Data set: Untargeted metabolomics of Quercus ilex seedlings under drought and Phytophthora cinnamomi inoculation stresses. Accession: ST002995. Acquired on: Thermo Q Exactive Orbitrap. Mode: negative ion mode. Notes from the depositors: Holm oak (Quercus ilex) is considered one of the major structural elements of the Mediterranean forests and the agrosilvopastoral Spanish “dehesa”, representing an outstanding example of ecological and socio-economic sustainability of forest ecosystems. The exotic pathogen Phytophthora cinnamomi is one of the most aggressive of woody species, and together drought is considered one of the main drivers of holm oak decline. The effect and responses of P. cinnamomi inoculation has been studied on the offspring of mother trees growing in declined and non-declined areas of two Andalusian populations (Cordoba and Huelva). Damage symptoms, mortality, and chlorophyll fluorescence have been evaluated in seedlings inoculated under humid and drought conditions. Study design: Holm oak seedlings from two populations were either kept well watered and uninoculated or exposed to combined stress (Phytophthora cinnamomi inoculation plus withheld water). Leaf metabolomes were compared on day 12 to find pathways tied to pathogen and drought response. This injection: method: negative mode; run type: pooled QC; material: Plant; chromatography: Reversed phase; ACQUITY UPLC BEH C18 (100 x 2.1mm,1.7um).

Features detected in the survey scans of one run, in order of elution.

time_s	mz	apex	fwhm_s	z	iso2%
387	447.0926	4.0e6	3	1	5
387	445.1501	2.1e6	3	1	-
387	461.2385	1.0e6	6	1	-
387	559.1423	9.0e5	3	1	-
387	577.2100	2.7e6	3	1	-
387	551.2699	2.3e6	3	1	-
387	421.2801	1.6e6	6	1	-
387	421.1627	1.1e6	2	1	24
387	561.1943	8.5e5	3	1	-
387	407.1827	8.3e5	3	1	32
388	130.9439	2.7e6	2	-	-
388	367.1520	1.3e6	4	1	29
388	295.0429	9.6e5	2	-	-
388	539.2334	4.2e6	3	1	47
388	181.0504	2.9e6	3	1	-
388	547.2386	1.9e6	5	1	-
388	354.2391	1.8e6	3	1	-
388	78.9589	1.7e6	3	-	-
388	517.1911	1.2e6	5	1	-
388	745.2705	1.1e6	4	1	17
388	791.2764	1.1e6	7	1	-
388	637.2337	9.3e5	3	1	-
388	607.2211	9.2e5	3	1	-
388	468.2319	5.2e6	3	1	-
388	493.2284	2.5e6	7	1	-
388	80.3903	1.1e6	1	-	-
388	429.1530	1.0e6	5	1	-
389	80.3908	2.0e6	1	-	-
389	443.1552	8.3e5	5	1	-
389	497.2234	4.8e6	3	1	-
389	80.5023	1.8e6	3	-	-
389	565.2104	1.2e6	3	1	-
389	80.5018	1.1e6	1	-	-
389	91.0035	6.8e6	4	-	-
389	795.4319	2.2e6	4	1	-
390	677.4910	1.8e6	3	1	17
390	535.2385	7.6e5	3	1	-
390	80.3919	7.7e6	3	-	-
390	80.3907	5.0e6	3	-	-
390	740.4913	3.4e6	4	1	13
390	80.5034	2.4e6	2	-	-
390	481.1709	1.7e6	3	1	-
390	593.2050	9.5e5	3	-	-
390	809.4473	3.0e6	5	1	-
390	293.0487	1.0e6	5	-	-
390	859.4755	9.9e5	3	1	18
390	475.1605	7.5e5	3	-	-
391	965.6531	2.0e6	2	1	26
391	369.2176	9.9e5	3	1	-
391	417.1760	1.5e6	3	1	-
391	789.4792	1.3e6	4	1	-
391	385.1263	2.3e6	3	1	-
391	511.1443	1.7e6	3	1	-
391	401.1423	9.8e5	3	-	-
392	309.1314	5.3e6	3	1	-
392	379.1967	2.6e6	3	1	-
392	577.2490	1.4e6	3	1	-
392	377.1187	1.1e6	2	-	-
392	553.2861	1.0e6	3	1	-
392	489.1032	6.8e6	3	1	6
392	497.2023	1.1e6	3	1	-
392	481.2283	7.9e5	3	1	-
392	645.2754	5.4e6	3	1	7
392	483.1846	2.9e6	3	1	-
392	537.1790	1.2e6	3	1	-
392	347.1704	9.8e5	4	1	-
392	453.1746	8.7e5	3	-	-
393	415.1967	3.0e6	3	1	-
393	469.1920	1.8e6	3	1	-
393	543.2069	1.7e6	4	1	-
393	512.2027	1.4e6	3	1	-
393	385.1861	1.3e6	3	1	-
393	501.1374	1.5e6	3	1	-
393	585.2336	1.2e6	3	1	-
393	503.2108	1.1e6	4	1	-
393	407.1707	8.4e5	3	1	-
394	91.0035	7.1e6	5	-	-
394	571.2385	5.4e6	3	1	8
394	551.2700	3.3e6	3	1	-
394	387.1442	2.6e6	3	1	-
394	435.2229	1.6e6	3	1	-
394	315.1444	8.9e5	3	1	-
394	561.2157	7.8e5	9	-	-
394	487.1814	7.8e5	3	1	-
394	421.2801	4.9e6	3	1	-
394	489.2675	3.5e6	3	1	-
394	130.9439	2.5e6	3	-	-
394	619.2578	1.4e6	3	1	-
394	243.1233	1.1e6	3	-	-
394	411.2512	7.5e5	3	1	-
395	113.9886	7.8e6	3	-	-
395	565.2491	1.5e6	3	1	-
395	557.2227	1.6e6	3	1	-
395	485.1658	1.5e6	3	1	-
395	601.2490	1.5e6	5	1	-
395	517.1893	8.6e5	6	1	-
395	559.2173	2.5e6	3	1	-
395	449.2023	2.2e6	6	1	-
395	511.2388	2.1e6	5	1	-
395	685.2490	1.9e6	3	1	9
395	555.2444	1.6e6	3	1	-
395	623.2317	9.7e5	3	1	-
395	407.1917	9.6e5	3	1	-
395	475.1796	9.4e5	3	-	-
395	216.9280	7.7e5	14	-	-
396	615.2439	2.6e6	3	1	-
396	535.2385	1.5e6	3	1	-
396	130.9439	2.9e6	3	-	-
396	545.1863	1.7e6	3	1	-
396	431.1552	1.3e6	3	1	-
396	573.2162	1.2e6	3	1	-
396	555.1322	9.6e5	3	1	-
397	100.9334	4.7e6	6	-	-
397	489.2315	2.2e6	3	1	-
397	575.2315	1.6e6	3	1	-
397	379.1967	8.9e5	3	1	-
397	421.2439	5.5e6	3	1	4
397	535.1599	2.3e6	3	1	-
397	273.0765	3.2e6	3	1	-
397	455.2129	2.3e6	3	1	5
397	327.2283	1.1e6	3	1	-
397	194.9462	7.9e5	16	-	-
398	419.2281	5.7e6	3	1	-
398	487.2154	3.5e6	3	1	-
398	232.9440	1.3e6	15	-	-
398	461.2023	1.2e6	9	1	-
398	597.1240	2.4e6	3	1	9
398	529.1914	2.4e6	3	1	13
398	445.2436	1.4e6	3	1	-
398	91.0035	6.8e6	9	-	-
398	723.1167	1.4e6	3	1	-
398	513.2302	1.3e6	3	1	-
398	597.1784	1.1e6	3	1	-
398	631.2388	8.2e5	3	1	-
398	555.2268	8.0e5	3	-	-
399	581.1852	1.5e6	3	1	-
399	527.2120	9.9e5	5	1	-
399	653.2212	9.3e5	2	1	-
399	513.1965	1.7e6	3	1	-
399	559.2016	8.6e5	3	1	-
399	347.1704	4.8e6	6	1	-
399	567.1133	2.8e6	3	1	9
399	433.2074	2.6e6	3	1	-
399	551.2699	1.6e6	4	1	-
399	543.2057	1.2e6	3	-	-
399	543.1708	1.1e6	3	1	-
399	467.1915	9.3e5	7	1	-
399	511.1442	8.0e5	3	1	-
400	521.2227	4.3e6	3	1	32
400	619.2000	1.6e6	3	1	22
400	551.2126	1.2e6	3	1	-
400	113.5551	8.0e5	3	-	-
400	112.4194	7.8e5	1	-	-
400	505.2076	5.4e6	3	1	7
400	601.2125	1.6e6	3	1	-
400	525.2541	1.1e6	4	1	-
400	457.1710	8.8e5	3	1	-
400	487.1605	1.5e6	3	1	-
401	245.1390	1.1e6	3	-	-
401	589.2493	2.0e6	3	1	8
401	78.9589	2.0e6	14	-	-
401	407.1917	8.9e5	3	1	-
401	101.9335	7.9e5	14	-	-
401	221.0791	5.2e6	3	1	-
401	157.0867	4.8e6	3	1	-
401	393.1761	4.3e6	3	1	-
401	461.1635	4.0e6	3	1	4
401	627.1345	2.4e6	3	1	-
401	421.2801	2.4e6	6	1	-
401	565.2491	1.5e6	4	-	-
401	297.0739	1.5e6	3	-	-
401	289.0659	1.0e6	3	-	-
401	475.1790	1.0e6	3	1	-
401	319.0558	8.1e5	3	-	-
402	419.2281	4.7e6	3	1	5
402	263.1284	2.1e6	3	1	-
402	265.1053	1.8e6	3	1	-
402	517.2279	1.6e6	6	-	-
402	213.1129	9.8e5	3	-	-
402	557.2228	7.5e5	3	1	-
402	130.9439	3.3e6	8	-	-
402	430.1793	7.8e5	6	-	-
402	573.2335	9.3e5	3	1	-
402	421.2075	8.8e5	3	1	-
402	535.2019	7.5e5	3	-	-
403	100.9334	5.4e6	9	-	-
403	110.9756	3.1e6	7	-	-
403	569.2223	1.0e6	5	1	-
403	509.2227	5.6e6	3	1	-
403	547.2386	3.1e6	3	1	-
403	367.1521	8.3e5	3	-	-
403	445.2437	1.8e6	3	1	-
403	449.2023	1.2e6	4	-	-
404	645.2731	2.6e6	3	1	8
404	551.1761	9.8e5	3	1	-
404	503.1764	8.5e5	3	1	-
404	519.1135	7.4e5	3	-	-
404	597.1240	2.0e6	3	1	-
404	431.1916	3.7e6	3	1	-
404	495.1616	1.7e6	3	1	-
404	415.1967	1.4e6	6	1	-
405	585.1791	5.8e6	2	1	6
405	585.2333	2.3e6	3	1	9
405	621.2155	1.5e6	3	1	-
405	471.1865	1.0e6	3	1	-
405	341.1235	7.7e5	3	-	-
405	384.9346	4.3e6	14	1	-
405	553.2282	3.8e6	3	1	6
405	463.2180	2.7e6	4	1	-
405	417.1760	2.6e6	3	1	-
405	569.1631	1.7e6	2	1	-
405	520.9089	1.0e6	4	-	-
405	507.1629	9.4e5	2	1	-
405	511.2386	5.9e6	3	1	4
405	535.2382	1.7e6	4	1	-
405	581.1863	1.7e6	3	1	-
405	523.2175	1.4e6	3	1	-
405	585.1579	9.1e5	3	1	-
405	598.4178	7.5e5	3	1	-
405	471.1654	3.6e6	3	1	-
405	579.2262	2.3e6	4	1	-
406	317.1599	1.1e6	4	1	-
406	509.1646	7.6e5	3	1	-
406	423.2958	4.7e6	3	1	-
406	643.2384	1.4e6	3	1	-
406	461.2386	1.3e6	11	1	-
406	531.2054	1.2e6	5	1	-
406	583.2387	1.1e6	3	-	-
406	387.1653	1.0e6	3	1	-
406	523.2387	1.0e6	3	1	-
406	902.5633	7.9e5	4	-	-
406	854.5789	7.8e5	4	1	-
406	491.2832	6.6e6	3	1	4
406	461.1635	3.4e6	3	1	-
407	91.0035	6.9e6	2	-	-
407	888.5569	6.3e6	3	1	14
407	92.9571	4.2e6	2	-	-
407	93.0686	1.6e6	3	-	-
407	790.5769	1.0e6	3	1	28
407	185.1180	4.8e6	3	1	-
407	92.9556	2.9e6	2	-	-
407	908.5156	1.3e6	3	1	22
407	923.5341	1.3e6	5	-	-
407	93.0667	1.2e6	3	-	-
407	972.5606	8.7e5	3	1	17
407	511.2175	8.3e5	3	1	-
408	853.5757	1.7e6	4	-	-
408	495.1866	1.0e6	4	1	-
408	549.2542	2.3e6	5	1	-
408	92.9553	2.3e6	2	-	-
408	293.0487	1.1e6	6	-	-
408	501.1761	2.2e6	3	1	-
408	152.9778	1.8e6	56	-	-
408	589.2477	1.3e6	3	-	-
409	922.5315	1.9e6	5	-	-
409	395.1468	1.3e6	3	1	-
409	477.1973	1.3e6	3	1	-
409	613.2280	1.1e6	3	1	-
409	581.3158	1.4e6	3	1	-
409	543.2051	7.7e5	3	1	-
410	631.2387	1.4e6	3	1	-
410	417.1760	1.1e6	4	-	-
410	603.2436	9.4e5	3	1	-
410	477.2334	2.7e6	3	1	-
410	585.2331	2.7e6	3	1	-
410	505.2295	9.9e5	3	1	-
410	467.3230	9.2e5	3	1	-
410	431.1916	4.6e6	5	1	-
410	551.1761	2.0e6	3	1	-
410	241.1077	8.5e5	4	-	-
411	557.2592	1.0e6	3	1	-
411	587.2499	9.9e5	3	1	-
411	493.2074	8.4e5	4	1	-
411	551.2119	7.9e5	3	1	-
411	509.2228	6.1e6	4	1	-
411	547.2022	8.5e5	5	1	-
411	465.1757	8.4e5	3	1	-
412	421.2802	2.7e6	5	1	-
412	577.2105	1.3e6	4	-	-
412	367.1521	1.2e6	3	1	35
412	569.2590	1.0e6	3	1	-
412	429.1527	9.4e5	3	1	-
412	130.9439	3.6e6	6	-	-
412	489.2676	3.0e6	3	1	-
412	214.1446	1.1e6	3	-	-
412	555.2440	8.9e5	4	1	-
412	503.2123	8.9e5	3	1	-
412	181.0868	7.9e5	3	-	-
412	499.1812	3.4e6	5	1	-
412	583.2175	1.6e6	2	1	-
413	553.2283	1.6e6	3	1	-
413	645.2735	1.0e6	4	-	-
413	557.1633	2.9e6	4	1	-
413	419.1918	2.2e6	3	1	-
413	241.1443	9.4e5	3	1	-
413	481.1322	7.5e5	3	1	-
414	577.2857	3.2e6	8	-	-
414	495.1637	2.5e6	3	1	-
414	413.1447	2.0e6	3	1	-
414	473.1810	1.4e6	3	1	-
414	579.2066	1.0e6	3	1	-
414	641.1666	8.0e5	4	1	-
414	443.2281	2.6e6	3	1	-
414	511.2152	2.0e6	3	1	-
414	609.1242	1.6e6	4	1	-
414	515.1755	8.6e5	3	1	-
414	625.2487	8.3e5	7	-	-
414	459.1867	8.0e5	9	1	-
415	553.2857	4.6e6	3	1	6
415	585.2540	2.5e6	3	1	7
415	621.2731	1.6e6	3	1	-
415	281.1026	1.2e6	3	1	-
415	495.2442	1.1e6	3	1	-
415	595.2381	1.1e6	3	1	-
415	112.9907	1.0e6	53	-	-
415	110.9756	3.3e6	7	-	-
415	495.1864	2.5e6	3	1	-
415	595.2003	1.5e6	3	1	-
415	569.3534	9.7e5	4	1	-
415	113.9886	8.0e6	3	-	-
415	481.2074	4.2e6	3	1	-
415	112.9895	2.7e6	55	-	-
415	405.1760	2.2e6	3	1	-
415	477.2336	1.7e6	3	1	-
415	475.1239	1.2e6	3	1	-
416	495.1498	7.8e6	3	1	-
416	130.9439	3.7e6	2	-	-
416	571.2385	1.4e6	3	1	-
416	517.1317	9.6e5	3	1	-
416	529.1914	9.3e5	3	1	-
416	585.2178	4.1e6	3	1	6
416	513.2307	2.9e6	3	1	-
416	489.1034	2.5e6	3	1	-
416	113.5548	8.7e5	2	-	-
416	112.4208	8.6e5	2	-	-
416	535.2744	8.4e5	4	1	-
417	271.0609	4.4e6	3	1	-
417	445.1686	4.2e6	3	1	-
417	378.1844	1.8e6	3	1	-
417	130.9439	3.5e6	4	-	-
417	523.2177	1.5e6	3	1	-
417	91.0035	7.0e6	7	-	-
417	100.9334	6.3e6	10	-	-
418	509.2241	2.6e6	5	1	-
418	443.1317	1.8e6	3	1	-
418	551.2702	1.5e6	3	1	-
418	509.1443	1.3e6	3	1	-
418	329.1389	1.3e6	3	1	-
418	489.1972	1.0e6	11	1	-
418	578.2891	9.9e5	8	1	-
418	113.9886	8.1e6	7	-	-
418	481.2284	5.0e6	3	1	-
418	461.2386	1.8e6	4	1	-
418	537.2333	1.6e6	5	1	-
418	539.1549	8.9e5	3	1	-
418	615.2069	8.2e5	6	1	-
419	483.1867	2.7e6	3	1	-
419	495.1638	8.6e5	3	1	-
419	489.2675	1.9e6	9	1	-
419	535.2019	1.5e6	3	1	-
419	333.1086	1.1e6	3	-	-
420	521.2593	6.4e6	3	1	-
420	549.2156	1.9e6	3	1	-
420	711.3949	1.2e6	3	1	-
420	439.2905	8.5e5	3	-	-
420	491.2833	8.0e6	6	1	4
420	593.1292	7.5e6	3	1	9
420	423.2959	5.8e6	7	1	4
420	575.1953	4.1e6	3	1	-
420	519.2430	1.8e6	4	1	-
420	559.1785	9.5e5	4	1	-
420	966.6596	7.5e5	3	-	-
420	939.6408	3.4e6	3	1	45
420	1017.6570	2.3e6	3	1	18
420	1001.6408	1.3e6	3	1	20
420	1035.6157	7.4e5	3	1	-
421	479.1917	2.8e6	3	1	-
421	461.2022	2.4e6	3	-	-
421	567.2437	1.5e6	4	1	-
421	521.2014	7.1e6	3	1	6
421	567.2073	4.4e6	3	1	-
421	635.1947	2.5e6	3	1	-
421	541.1914	9.1e5	3	1	23
422	637.3407	1.3e6	3	1	-
422	445.2072	1.2e6	3	1	-
422	569.3534	2.7e6	3	1	7
422	513.1965	2.2e6	3	1	-
422	809.3013	1.6e6	3	1	17
422	559.2001	1.5e6	4	1	-
422	567.1721	1.3e6	4	1	-
422	627.1897	1.0e6	3	1	-
422	567.1135	1.0e6	3	1	-
422	91.0035	6.3e6	3	-	-
422	130.9439	2.6e6	2	-	-
422	433.2074	1.3e6	4	1	-
422	511.2387	1.1e6	3	1	-
422	545.2210	8.8e5	3	1	-
423	100.9334	5.2e6	3	-	-
423	251.0897	1.0e6	3	-	-
423	523.2383	1.2e6	4	1	-
